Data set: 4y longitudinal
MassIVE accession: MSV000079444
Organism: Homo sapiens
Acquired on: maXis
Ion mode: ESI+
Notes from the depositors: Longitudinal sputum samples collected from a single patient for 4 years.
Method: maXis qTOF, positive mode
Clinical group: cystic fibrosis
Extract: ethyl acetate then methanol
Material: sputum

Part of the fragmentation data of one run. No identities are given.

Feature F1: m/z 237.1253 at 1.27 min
MZ	99.101	103.058	120.082	131.013	132.936	148.077	152.954	166.968	174.962	175.966	177.915	183.913	183.935	192.075	192.939	200.926	218.941	220.934
Intensity	39	46	73	46	48	55	100	44	41	41	41	61	55	40	41	54	59	42

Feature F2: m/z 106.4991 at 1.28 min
MZ	103.926
Intensity	100

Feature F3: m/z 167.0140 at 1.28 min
MZ	100.933	103.055	107.046	107.962	109.082	116.932	116.967	124.979	125.002	125.975	125.991	128.942	133.982	138.936	149.058	160.912	163.062	165.142
Intensity	64	100	65	58	64	62	55	83	67	69	63	55	70	64	57	56	55	60

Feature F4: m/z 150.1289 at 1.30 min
MZ	97.991	98.976	106.064	107.072	116.931	118.071	118.966	119.075	120.082	125.974	134.098	134.945	135.105	136.980	150.126
Intensity	29	25	23	26	25	20	18	24	22	26	51	26	100	18	28

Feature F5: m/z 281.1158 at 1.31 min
MZ	101.949	116.070	119.051	120.080	130.066	136.074	140.006	164.925	167.924	200.072	220.913	237.936	242.902	244.925	245.891	259.103	263.912	269.923
Intensity	47	51	65	100	51	48	46	39	38	36	40	48	40	65	43	39	43	82

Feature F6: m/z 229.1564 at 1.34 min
MZ	98.974	110.075	115.940	116.928	116.947	140.961	150.959	155.918	158.973	160.914	165.929	167.921	174.975	180.922	191.936	194.909	199.994	221.932
Intensity	55	52	71	50	60	98	56	68	100	65	57	52	67	49	58	62	53	52

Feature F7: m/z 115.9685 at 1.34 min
MZ	97.991	110.976	115.970
Intensity	100	88	94

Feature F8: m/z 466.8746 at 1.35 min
MZ	110.073	131.974	201.127	219.045	256.881	292.917	294.908	310.916	316.852	335.853	357.210	368.890	370.880	385.437	389.884	407.210	428.390	428.846
Intensity	50	49	38	40	39	86	39	69	60	68	61	55	100	41	41	40	39	45

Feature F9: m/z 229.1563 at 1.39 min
MZ	97.991	116.071	134.942	135.952	143.998	146.044	146.913	148.932	164.925	165.936	170.969	174.045	183.938	186.966	191.939	192.942	195.099	200.945
Intensity	60	76	100	48	47	53	72	51	47	47	53	47	61	47	49	49	48	78

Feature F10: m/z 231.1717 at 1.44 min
MZ	100.958	115.972	124.115	136.074	143.038	143.992	145.035	145.926	146.918	147.935	152.116	158.927	160.997	164.925	182.903	183.954	185.905	194.911
Intensity	47	100	53	50	46	51	63	70	53	54	57	48	58	53	51	47	53	48

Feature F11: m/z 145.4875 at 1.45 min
MZ	88.954	97.958	106.006	106.963	107.971	115.968	118.065	122.018	124.016	124.975	125.030	133.981	134.979	135.978	138.949	142.987	143.074	143.983
Intensity	48	100	38	90	27	51	82	27	32	45	31	68	25	28	54	60	23	25

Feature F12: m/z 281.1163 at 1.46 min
MZ	91.057	103.054	113.973	114.128	119.048	120.081	130.099	168.921	190.075	191.948	201.946	218.901	223.081	230.934	232.913	244.044	252.930	263.903
Intensity	50	63	38	39	54	100	41	41	41	54	39	38	40	41	39	40	38	39

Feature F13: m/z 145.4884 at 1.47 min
MZ	88.951	89.951	97.958	104.018	106.003	106.962	115.054	115.971	116.062	120.941	124.018	124.976	126.034	133.980	134.943	142.986	143.079	143.985
Intensity	37	34	60	38	87	48	32	100	30	35	30	53	30	69	72	90	27	38

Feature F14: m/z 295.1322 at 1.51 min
MZ	91.051	101.951	108.051	120.080	141.063	152.954	155.927	185.914	187.101	224.896	232.849	244.903	247.069	260.891	261.917	276.913	278.908	283.107
Intensity	38	34	37	72	40	56	34	35	39	42	37	40	34	57	42	39	100	36

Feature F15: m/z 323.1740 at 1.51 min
MZ	110.076	120.081	120.991	128.073	185.030	200.768	213.926	215.893	233.904	255.881	267.909	268.910	277.917	285.870	290.895	292.929	296.931	297.902
Intensity	20	100	23	21	20	23	20	28	51	21	20	20	21	24	20	20	21	20

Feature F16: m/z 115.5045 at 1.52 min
MZ	97.993
Intensity	100

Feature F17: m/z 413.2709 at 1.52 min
MZ	110.074	129.101	132.097	145.090	188.072	274.892	286.927	292.904	294.914	306.820	312.870	316.846	323.237	337.854	350.873	357.863	368.893	370.887
Intensity	40	56	39	41	45	40	41	40	42	39	40	62	41	40	52	51	49	100

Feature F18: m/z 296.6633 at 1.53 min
MZ	120.082	129.102	130.088	147.115	166.086	174.134	194.946	207.092	208.927	222.930	243.942	260.907	263.908	269.921	277.127	278.161	278.902	290.895
Intensity	100	62	46	39	100	29	29	29	29	28	29	29	29	51	32	43	86	34

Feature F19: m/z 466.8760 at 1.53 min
MZ	118.088	155.084	234.892	242.902	250.973	328.392	331.400	350.874	352.871	357.231	368.887	372.880	387.013	388.408	396.859	435.687	446.870	461.995
Intensity	60	64	56	55	58	76	56	56	57	63	78	100	66	56	87	56	81	71

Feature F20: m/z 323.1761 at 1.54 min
MZ	113.070	120.082	122.088	162.938	166.089	180.950	233.901	242.917	243.115	260.146	260.919	264.931	288.893	290.916	291.887	299.915	306.146	308.922
Intensity	29	40	27	37	100	40	30	28	48	39	42	27	32	29	28	28	45	30

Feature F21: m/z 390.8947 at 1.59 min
MZ	143.118	149.024	201.084	215.957	240.136	267.005	276.898	292.908	294.905	310.920	312.913	322.930	327.887	331.893	333.028	334.865	354.900	370.876
Intensity	61	100	49	42	42	45	52	54	57	47	55	44	41	53	43	46	52	71

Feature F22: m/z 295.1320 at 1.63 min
MZ	63.961	102.053	103.054	120.083	121.086	124.084	134.943	140.918	166.087	207.943	208.949	214.874	214.993	216.139	221.923	252.097	268.950	278.905
Intensity	12	15	32	100	23	12	27	16	15	14	14	15	14	13	13	13	13	15

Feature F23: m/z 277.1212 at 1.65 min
MZ	91.053	93.988	96.081	110.069	152.956	155.098	162.942	170.951	182.916	183.924	185.905	195.913	203.917	224.907	230.932	234.952	239.949	241.885
Intensity	58	63	61	100	62	85	86	70	72	64	59	94	59	72	83	79	66	61

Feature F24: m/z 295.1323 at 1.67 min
MZ	110.076	120.082	121.085	134.943	174.894	176.902	194.912	212.921	213.929	216.900	221.935	223.034	224.905	236.912	242.911	260.913	278.892	278.923
Intensity	23	100	37	21	12	12	13	12	17	12	16	18	15	14	12	21	12	16

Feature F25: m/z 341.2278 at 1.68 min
MZ	110.073	113.095	188.923	229.156	234.898	236.170	242.929	253.161	255.878	260.916	267.167	271.905	277.920	302.911	310.906	313.208	319.720	331.911
Intensity	100	46	43	62	69	47	46	46	44	46	78	43	44	47	44	47	46	43

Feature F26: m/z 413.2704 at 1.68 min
MZ	130.088	183.024	184.113	207.020	270.925	274.898	292.905	317.318	325.858	334.869	335.860	336.874	350.868	352.868	353.875	368.894	370.882	388.895
Intensity	25	24	24	25	26	29	52	26	25	33	35	28	27	35	31	43	100	30

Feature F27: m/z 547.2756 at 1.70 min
MZ	132.125	169.130	170.092	173.130	230.121	248.956	279.030	311.193	329.147	359.257	381.104	389.845	394.982	422.810	425.996	441.853	444.002	461.157
Intensity	58	70	56	90	100	55	58	52	75	53	52	51	69	52	53	53	69	54

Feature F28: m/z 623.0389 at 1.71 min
MZ	293.116	298.101	388.891	395.970	458.033	478.002	486.247	503.326	523.332	532.155	540.007	548.331	553.657	565.275	569.746	604.335	609.144	623.035
Intensity	26	28	24	32	38	31	35	29	34	27	87	41	26	30	30	35	29	100

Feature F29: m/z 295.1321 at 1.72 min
MZ	120.081	135.940	152.949	174.896	177.037	207.035	207.883	210.098	221.922	232.048	235.893	239.955	247.054	260.912	269.920	270.924	276.918	278.909
Intensity	100	29	36	27	26	33	25	25	28	26	28	31	27	55	27	50	37	35

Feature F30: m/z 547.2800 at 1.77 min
MZ	101.072	173.130	201.126	204.096	241.087	244.197	329.150	330.139	365.984	379.676	380.669	401.364	412.953	446.879	448.837	460.251	465.827	515.300
Intensity	34	100	61	38	56	36	54	39	38	34	34	36	35	34	42	38	34	42

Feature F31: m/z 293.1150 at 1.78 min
MZ	134.943	136.077	156.121	164.925	187.074	196.921	203.922	215.890	226.893	230.940	233.908	236.912	251.992	252.938	253.049	267.914	268.923	269.923
Intensity	75	53	49	49	51	70	65	51	56	51	52	100	49	98	83	54	59	63

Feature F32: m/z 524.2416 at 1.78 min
MZ	136.078	168.032	188.064	248.097	279.097	313.842	337.269	357.856	360.919	360.953	371.200	388.906	389.833	397.486	398.852	409.196	439.238	442.146
Intensity	100	27	25	72	31	27	31	25	30	30	28	27	30	28	26	30	35	42

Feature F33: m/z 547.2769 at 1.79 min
MZ	101.071	130.047	173.130	174.131	201.124	241.088	242.105	250.945	258.109	272.223	297.185	329.147	330.144	330.187	347.169	436.190	436.336	471.881
Intensity	59	45	44	40	41	64	42	46	40	40	44	100	42	60	56	40	39	39

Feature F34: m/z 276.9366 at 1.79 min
MZ	134.941	143.055	152.953	159.014	162.945	173.135	179.898	180.949	188.028	188.982	194.912	195.908	200.964	203.917	205.046	212.921	233.923	238.923
Intensity	100	42	74	41	43	40	41	45	41	39	69	41	39	39	43	45	38	38

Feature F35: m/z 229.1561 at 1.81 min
MZ	97.994	101.074	110.068	116.069	122.952	135.092	140.962	142.977	164.925	167.924	173.087	176.981	182.938	184.957	185.924	191.940	192.959	209.951
Intensity	50	52	73	64	51	38	62	41	42	38	48	100	46	42	39	39	40	44

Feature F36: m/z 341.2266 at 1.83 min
MZ	110.073	208.978	236.170	244.019	254.182	260.909	263.183	271.007	274.207	276.165	280.941	285.691	308.926	320.221	321.247	323.878	332.716	341.222
Intensity	100	18	18	17	27	19	22	17	18	19	19	17	17	29	22	34	31	19

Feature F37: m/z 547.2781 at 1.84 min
MZ	173.128	195.082	201.090	201.123	202.121	219.099	241.085	243.150	267.952	329.151	330.196	370.878	374.366	397.823	426.830	430.857	440.482	450.335
Intensity	83	28	33	85	26	27	87	32	30	100	26	32	31	27	32	26	31	31

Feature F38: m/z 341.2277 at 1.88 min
MZ	110.072	129.101	153.107	226.906	235.994	236.178	253.167	261.933	262.939	276.179	277.181	284.687	294.923	298.877	299.908	305.854	311.216	328.082
Intensity	100	34	26	30	26	36	25	28	35	52	31	37	30	29	29	29	28	28

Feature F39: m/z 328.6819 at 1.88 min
MZ	129.107	140.022	152.059	186.123	189.910	207.017	209.113	214.920	231.134	239.151	248.887	250.107	251.914	261.946	262.913	280.981	289.905	299.905
Intensity	51	44	45	42	45	45	47	43	45	100	50	68	45	46	45	56	45	50

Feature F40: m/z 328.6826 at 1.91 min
MZ	110.073	120.079	129.105	181.078	208.935	214.917	217.898	221.923	223.929	227.887	230.037	257.999	259.074	260.052	282.936	284.915	299.908	315.975
Intensity	100	81	70	61	52	70	54	56	53	56	65	58	52	53	52	54	57	58

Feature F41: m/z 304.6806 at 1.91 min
MZ	114.078	120.080	127.086	189.102	193.100	219.932	227.888	234.910	242.155	244.917	245.895	251.917	259.908	263.907	268.901	270.921	284.082	287.177
Intensity	42	61	39	39	38	42	50	39	42	42	100	39	45	73	40	74	41	39

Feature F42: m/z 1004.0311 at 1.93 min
MZ	134.998	741.867	775.839	815.634	836.609	845.556	884.454	905.585	910.400	924.565	927.346	932.469	943.993	944.995	945.060	946.003	947.148	948.870
Intensity	11	14	13	13	6	10	10	8	10	10	7	17	100	19	20	11	4	11

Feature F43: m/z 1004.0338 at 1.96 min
MZ	107.967	134.017	169.105	366.152	736.866	784.176	818.695	843.780	848.075	931.478	942.938	944.003	945.003	946.009	946.560	947.319	948.110	949.587
Intensity	14	5	16	12	12	18	9	11	19	15	9	100	31	10	11	8	11	13

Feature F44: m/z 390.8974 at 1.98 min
MZ	141.027	149.023	172.964	241.090	241.935	253.720	258.309	258.882	261.923	294.868	294.905	302.111	303.906	316.853	327.163	327.885	334.654	366.045
Intensity	48	100	47	48	48	53	49	61	43	43	54	46	44	95	46	45	55	50

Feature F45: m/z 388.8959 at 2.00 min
MZ	110.074	134.941	149.023	167.081	213.090	215.101	253.138	276.870	292.905	293.907	296.892	297.906	300.921	301.926	302.904	322.368	354.888	370.880
Intensity	32	47	76	44	35	31	35	33	43	32	35	35	38	35	35	33	56	100

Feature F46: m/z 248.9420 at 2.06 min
MZ	110.074	121.998	123.053	134.941	136.956	140.918	146.058	148.047	155.922	162.935	167.094	180.950	191.941	194.910	196.942	200.949	211.897	232.934
Intensity	48	63	46	59	48	44	45	65	49	52	44	45	60	100	49	46	54	82

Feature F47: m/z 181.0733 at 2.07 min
MZ	94.063	97.041	97.970	100.936	103.059	116.930	118.067	120.082	122.967	124.051	133.971	134.944	140.964	151.956	152.950	153.144	156.974	164.933
Intensity	20	22	37	23	25	35	27	24	32	100	21	21	25	23	30	22	23	23

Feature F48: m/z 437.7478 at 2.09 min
MZ	127.091	137.068	242.028	309.850	312.187	313.194	319.384	320.894	337.887	344.870	354.977	358.877	360.828	366.361	368.368	368.887	376.170	402.369
Intensity	100	54	65	52	51	65	55	62	61	63	92	55	54	62	56	64	65	54

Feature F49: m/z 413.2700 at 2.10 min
MZ	208.141	211.080	215.136	228.058	243.939	274.850	275.127	279.875	292.908	316.861	337.876	348.100	355.217	357.946	368.888	370.881	372.879	379.835
Intensity	28	35	51	36	30	30	32	37	60	40	30	34	40	29	45	100	32	30

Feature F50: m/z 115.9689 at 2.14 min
MZ	97.993	106.964	110.975	115.966
Intensity	63	75	100	12

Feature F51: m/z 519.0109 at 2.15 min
MZ	187.063	352.145	371.392	389.806	401.144	416.849	423.122	424.498	426.849	448.848	475.694	476.745	480.493	485.199	493.250	494.714	498.502	516.502
Intensity	54	66	59	57	62	55	57	59	65	61	75	65	69	63	62	65	100	64

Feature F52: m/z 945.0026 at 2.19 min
MZ	429.916	628.920	642.231	702.712	736.629	765.639	851.632	869.925	882.958	944.989
Intensity	92	81	72	70	74	68	100	64	94	85

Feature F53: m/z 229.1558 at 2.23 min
MZ	105.941	107.048	116.072	122.947	134.944	136.994	146.971	158.979	166.958	168.926	172.964	173.932	182.938	183.954	191.945	192.959	200.946	205.905
Intensity	42	48	63	42	56	44	46	43	49	43	44	45	51	54	46	100	89	45

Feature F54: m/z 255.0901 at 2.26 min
MZ	140.921	147.068	152.955	158.928	167.012	171.963	182.088	183.910	199.937	201.926	203.939	213.920	216.931	218.942	234.943	235.942	236.950	252.951
Intensity	22	23	22	30	22	22	22	42	24	27	32	33	58	31	54	28	100	32

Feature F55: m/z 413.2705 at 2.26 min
MZ	125.073	201.113	239.877	274.893	288.899	290.888	292.806	303.028	309.881	314.863	333.047	334.859	350.874	352.870	358.372	360.885	370.882	377.844
Intensity	62	51	57	100	63	52	72	54	58	59	54	74	81	74	57	51	73	53

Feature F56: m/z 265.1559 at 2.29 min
MZ	103.056	104.065	120.083	132.931	134.941	172.972	173.945	180.951	184.965	188.983	190.904	198.927	216.944	230.936	236.949	240.954	248.939	254.964
Intensity	22	21	100	19	23	22	21	30	19	22	22	19	31	21	31	21	38	25

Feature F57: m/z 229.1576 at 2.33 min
MZ	101.950	116.930	118.927	119.980	134.941	144.930	147.916	152.956	155.919	158.974	161.955	167.945	176.979	182.940	191.951	194.909	196.926	200.952
Intensity	22	23	23	22	27	21	20	38	24	20	30	21	38	24	24	27	23	100

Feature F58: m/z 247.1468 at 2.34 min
MZ	118.066	126.027	130.051	131.972	132.931	146.061	152.954	176.900	178.952	180.948	185.906	186.930	191.941	194.919	200.946	212.919	222.921	240.956
Intensity	56	31	38	37	34	100	34	34	33	32	40	32	58	42	66	40	42	38

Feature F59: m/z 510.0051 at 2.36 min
MZ	279.134	318.929	331.211	365.360	369.825	388.904	390.887	394.859	404.320	412.735	420.379	432.975	433.302	437.330	441.832	444.975	458.280	471.117
Intensity	100	61	57	53	65	88	62	52	53	64	51	62	62	61	56	75	57	54

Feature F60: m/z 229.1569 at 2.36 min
MZ	103.016	128.957	134.942	140.962	146.913	147.918	155.919	158.975	165.929	173.935	174.949	176.982	178.946	194.915	200.949	209.954	212.923	226.061
Intensity	55	63	94	52	64	66	100	75	54	67	50	52	54	57	56	62	51	50
